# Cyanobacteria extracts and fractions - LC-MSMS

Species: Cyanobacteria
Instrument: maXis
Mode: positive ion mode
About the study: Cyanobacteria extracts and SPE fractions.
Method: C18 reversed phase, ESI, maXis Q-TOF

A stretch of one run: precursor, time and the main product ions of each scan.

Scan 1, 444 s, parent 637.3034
Ion m/z  rel. int. (%)
242.8288  6
250.2354  13
262.2380  8
276.2571  9
310.2983  6
441.2072  5
466.2346  5
477.2197  6
505.2564  7
531.2344  14
532.2441  10
535.2731  5
536.2439  6
550.2579  5
551.2623  100
552.2668  53
553.2723  5
559.2409  7
578.2477  6
595.2563  12
619.2850  15
620.3055  11
634.1506  10
634.5637  5
635.1448  10
637.3104  57

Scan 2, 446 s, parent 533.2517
Ion m/z  rel. int. (%)
90.9436  1
285.0011  1
433.1983  1
434.2404  2
435.2545  4
436.2550  2
445.1920  3
446.2011  1
447.2136  3
448.2166  2
460.2238  2
461.2283  3
461.2731  3
463.2740  1
473.2341  1
474.2377  1
477.2254  1
489.2642  1
490.2381  1
504.2127  2
505.2576  12
506.2567  5
507.2211  1
507.2728  8
508.2762  2
518.2437  1
531.2239  1
533.2519  100

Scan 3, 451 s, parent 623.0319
Ion m/z  rel. int. (%)
289.9299  5
331.9435  8
351.9509  5
353.9463  4
393.9629  17
413.9703  11
415.9664  10
455.9829  15
457.9782  5
475.9895  18
477.9857  30
478.9875  4
540.0046  79
541.0062  10
558.0152  25
559.0210  4
623.0316  100

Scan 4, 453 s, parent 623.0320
Ion m/z  rel. int. (%)
289.9286  6
331.9433  10
333.9382  4
351.9516  8
353.9479  4
373.9566  3
393.9643  19
395.9566  4
413.9709  11
415.9663  11
455.9821  15
457.9741  5
475.9882  17
477.9851  31
478.9831  4
540.0035  84
541.0056  9
558.0162  29
623.0316  100

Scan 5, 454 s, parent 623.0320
Ion m/z  rel. int. (%)
125.9633  4
269.9227  4
287.9333  4
289.9308  6
311.9356  4
329.9471  4
331.9428  9
351.9507  7
353.9466  5
373.9577  4
393.9625  19
395.9598  4
413.9708  13
415.9656  11
455.9821  17
457.9779  6
475.9909  20
477.9852  35
478.9838  4
540.0038  88
541.0070  9
558.0155  26
623.0320  100

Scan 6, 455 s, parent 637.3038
Ion m/z  rel. int. (%)
184.8681  3
250.2378  7
533.2455  3
550.2552  39
551.2599  24
552.2628  8
595.2546  100
596.2571  38
597.2596  8
635.1458  5
637.3030  93

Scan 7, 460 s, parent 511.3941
Ion m/z  rel. int. (%)
184.8655  12
242.8285  4
256.2479  9
282.2634  4
283.2498  5
284.8065  3
511.3936  100

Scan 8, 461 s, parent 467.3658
Ion m/z  rel. int. (%)
128.9256  3
184.8688  10
225.0472  4
300.0576  4
467.3657  100

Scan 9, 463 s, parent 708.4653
Ion m/z  rel. int. (%)
133.0636  8
184.8662  4
200.9314  6
262.2346  4
280.2504  5
281.2593  3
298.9258  3
308.2767  3
400.7589  4
581.2640  3
688.4887  3
692.6437  3
706.6362  9
708.4664  100

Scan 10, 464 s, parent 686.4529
Ion m/z  rel. int. (%)
133.0619  3
184.8722  3
252.2533  3
264.2582  3
271.1917  3
278.2680  3
282.2611  6
296.2842  6
300.7919  4
308.8730  3
355.0638  5
359.0134  3
446.7042  3
622.0419  3
648.6444  4
666.6403  14
667.6663  4
683.6111  4
684.6544  3
686.4545  100

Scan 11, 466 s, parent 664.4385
Ion m/z  rel. int. (%)
97.0363  3
97.0698  2
184.8686  3
262.2379  16
263.2365  2
264.2441  2
276.2583  2
280.2498  5
284.7967  2
346.7803  4
359.0235  2
380.2798  2
384.3712  2
468.7086  2
552.2747  2
579.2486  2
607.2636  2
622.0277  10
625.2626  2
628.5996  4
646.6159  5
649.3146  2
662.4396  2
662.5699  2
662.6411  2
664.4380  100

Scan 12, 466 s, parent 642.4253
Ion m/z  rel. int. (%)
90.0302  2
133.0616  2
177.9945  2
184.8709  2
284.7995  2
300.2786  2
502.4957  2
518.4977  3
520.5074  2
622.6207  2
623.6238  2
642.4235  100

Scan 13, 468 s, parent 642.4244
Ion m/z  rel. int. (%)
242.8307  2
282.2684  3
502.4886  2
520.5093  4
622.6083  3
639.4229  2
642.4235  100

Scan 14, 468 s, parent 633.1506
Ion m/z  rel. int. (%)
184.8679  3
185.8646  2
226.8618  1
226.9329  1
238.2390  1
250.2378  12
251.2363  3
262.2368  2
266.9814  1
276.2526  3
281.0314  1
356.0624  1
357.0627  1
558.4750  2
598.8985  2
630.5681  2
631.4784  3
633.1494  100

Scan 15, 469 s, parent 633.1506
Ion m/z  rel. int. (%)
158.9401  1
164.8939  1
184.8670  3
223.0445  2
226.9348  1
227.0279  1
238.2324  2
239.2378  1
250.2379  10
262.2353  2
268.2530  1
276.2528  1
281.0384  1
282.0493  1
284.7985  1
286.9883  1
294.8574  1
299.0472  1
301.0461  1
356.0568  2
357.0583  1
362.8348  1
598.4031  2
598.9055  1
616.6136  2
618.6121  1
631.4874  1
633.1503  100

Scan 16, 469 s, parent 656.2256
Ion m/z  rel. int. (%)
111.0871  5
184.8667  5
186.8660  3
238.2350  33
239.2416  15
250.2371  100
251.2380  36
268.2504  18
269.2534  11
276.2554  5
282.2698  3
346.7761  4
404.7501  3
605.6065  4
616.6069  3
617.6119  8
618.6223  4
620.4117  5
623.4108  3
635.6240  7
636.6198  4

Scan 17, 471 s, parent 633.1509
Ion m/z  rel. int. (%)
121.0719  4
184.8645  6
185.8664  3
238.2340  7
250.2379  40
251.2361  6
262.2330  5
268.2480  9
346.7774  5
381.7979  3
384.3677  3
446.7830  3
630.5418  3
631.3929  3
631.4841  3
633.1510  100

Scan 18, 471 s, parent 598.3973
Ion m/z  rel. int. (%)
164.8992  3
177.0907  4
184.8670  6
190.9103  5
226.9299  4
284.2848  4
310.8224  3
346.7805  3
387.1802  3
578.5475  3
578.5818  4
596.1813  5
596.4524  3
596.5920  6
598.3969  100

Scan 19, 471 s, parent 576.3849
Ion m/z  rel. int. (%)
101.0418  2
142.9109  2
184.8647  2
216.9047  2
242.8309  2
319.8925  2
414.7661  2
438.1872  2
576.3839  100

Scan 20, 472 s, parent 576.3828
Ion m/z  rel. int. (%)
133.0597  3
184.8680  6
200.9306  3
284.8006  2
346.7742  4
573.5367  2
574.4027  2
574.5349  3
576.3832  100

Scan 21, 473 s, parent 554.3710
Ion m/z  rel. int. (%)
177.0936  3
184.8664  3
188.0120  2
284.8036  4
300.2753  2
346.7862  3
355.0597  3
538.5300  2
551.2838  2
551.6352  9
554.3702  100

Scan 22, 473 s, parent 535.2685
Ion m/z  rel. int. (%)
95.0525  3
184.8644  11
195.0810  4
264.2552  4
280.2498  3
282.2646  5
299.0481  3
355.0597  5
433.1941  4
434.2347  3
435.2540  5
436.2407  4
447.2146  9
448.2162  6
506.2118  3
507.2712  15
532.3574  19
532.8561  22
533.2471  6
533.3604  7
535.2675  100

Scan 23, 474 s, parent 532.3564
Ion m/z  rel. int. (%)
158.9402  6
184.8656  9
185.8673  3
190.9029  3
224.8587  3
226.9324  5
242.8315  5
262.2393  4
346.7870  4
347.7776  4
447.7046  3
507.2683  5
530.4557  3
532.3542  100

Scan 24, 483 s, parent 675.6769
Ion m/z  rel. int. (%)
142.9130  35
158.9388  62
161.1069  58
184.8694  100
200.9328  64
320.0093  35
321.2987  49
336.9235  38
338.3374  40
346.7790  53
672.4527  54
673.6116  41

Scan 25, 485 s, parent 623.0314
Ion m/z  rel. int. (%)
289.9327  4
331.9433  9
333.9412  4
351.9496  7
353.9460  4
373.9552  4
393.9633  19
413.9708  12
415.9654  12
455.9822  14
457.9790  5
475.9892  18
477.9857  35
478.9839  4
540.0038  90
541.0049  12
558.0158  25
623.0323  100

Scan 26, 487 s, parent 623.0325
Ion m/z  rel. int. (%)
289.9310  4
290.9148  4
311.9364  4
329.9485  4
331.9438  10
333.9394  4
351.9506  8
353.9452  4
373.9553  4
393.9633  20
413.9699  12
415.9663  14
455.9827  14
457.9800  6
475.9898  19
477.9846  33
478.9771  3
540.0040  91
541.0079  11
558.0154  29
623.0322  100

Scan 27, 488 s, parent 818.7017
Ion m/z  rel. int. (%)
162.8904  2
194.9838  2
214.0664  2
242.8295  2
284.7970  2
299.0505  2
300.0536  2
355.0556  6
446.7216  2
546.5032  2
649.4900  2
674.6010  4
675.6067  3
676.5921  3
816.6863  2
818.7036  100

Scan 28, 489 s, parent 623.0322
Ion m/z  rel. int. (%)
125.9636  3
269.9235  4
287.9352  4
289.9299  4
290.9159  4
331.9439  10
351.9496  6
353.9478  4
373.9538  4
393.9642  17
413.9718  10
415.9653  10
455.9821  14
457.9791  6
475.9883  20
477.9853  31
540.0032  84
541.0060  9
558.0153  26
623.0316  100

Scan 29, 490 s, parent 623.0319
Ion m/z  rel. int. (%)
269.9225  5
289.9294  5
290.9147  4
331.9424  9
333.9383  4
351.9503  9
393.9633  22
413.9696  15
415.9673  14
455.9835  20
457.9771  7
475.9896  20
477.9856  34
540.0034  87
541.0048  11
558.0145  31
559.0162  5
623.0314  100

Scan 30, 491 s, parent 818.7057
Ion m/z  rel. int. (%)
240.0827  2
242.9268  3
284.8029  2
285.0022  2
299.0451  2
342.7586  2
346.7783  2
359.0176  2
410.7483  2
446.7144  2
616.4480  2
674.6031  3
675.6166  5
676.6189  4
816.6226  2
816.6989  3
818.7059  100
